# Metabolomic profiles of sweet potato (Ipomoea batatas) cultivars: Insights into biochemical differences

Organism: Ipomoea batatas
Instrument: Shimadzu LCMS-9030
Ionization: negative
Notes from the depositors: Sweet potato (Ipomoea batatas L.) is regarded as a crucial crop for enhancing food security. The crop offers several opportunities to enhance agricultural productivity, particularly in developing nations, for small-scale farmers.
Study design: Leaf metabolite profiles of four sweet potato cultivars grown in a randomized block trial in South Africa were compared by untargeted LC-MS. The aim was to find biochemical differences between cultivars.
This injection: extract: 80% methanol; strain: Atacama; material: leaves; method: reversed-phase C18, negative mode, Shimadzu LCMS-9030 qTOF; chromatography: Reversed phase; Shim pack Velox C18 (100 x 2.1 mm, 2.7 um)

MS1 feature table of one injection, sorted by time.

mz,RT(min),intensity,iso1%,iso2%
681.2353,6.45,1.8e3,49,-
719.2009,6.45,1.1e3,-,-
579.8433,6.45,2.5e3,-,-
637.2271,6.45,2.0e3,-,-
593.1565,6.45,1.0e3,-,-
405.2769,6.45,1.9e3,-,-
781.2318,6.45,1.5e3,-,-
436.0607,6.45,1.5e3,-,-
698.2316,6.45,1.3e3,-,-
574.6792,6.46,1.1e3,-,-
698.3693,6.46,1.1e3,-,-
727.2045,6.46,1.1e3,-,-
725.2074,6.46,3.5e3,-,-
446.0903,6.46,1.5e3,-,-
697.2285,6.46,3.3e3,-,-
579.8706,6.46,2.4e3,-,-
638.1736,6.47,1.7e3,40,83
569.2749,6.47,1.6e3,-,-
476.2694,6.47,3.2e3,-,-
279.1637,6.47,1.7e3,-,-
549.9290,6.47,1.5e3,-,-
869.3951,6.47,1.1e3,-,-
559.8990,6.48,2.1e3,-,-
580.4378,6.48,1.2e3,-,-
559.6650,6.48,2.0e3,-,-
570.2785,6.48,9.8e2,-,-
577.9956,6.49,2.1e3,-,-
562.0072,6.49,1.6e3,-,-
561.1717,6.49,1.4e3,-,-
550.8783,6.49,1.4e3,-,-
562.5004,6.49,1.3e3,-,-
562.9518,6.49,1.2e3,-,-
551.9556,6.49,1.0e3,-,-
559.6938,6.49,3.4e3,-,-
559.7436,6.49,2.0e3,-,-
578.0953,6.49,1.8e3,-,-
560.6425,6.49,1.8e3,-,-
550.9596,6.49,1.5e3,-,-
557.2947,6.49,1.4e3,-,-
550.9074,6.49,1.4e3,-,-
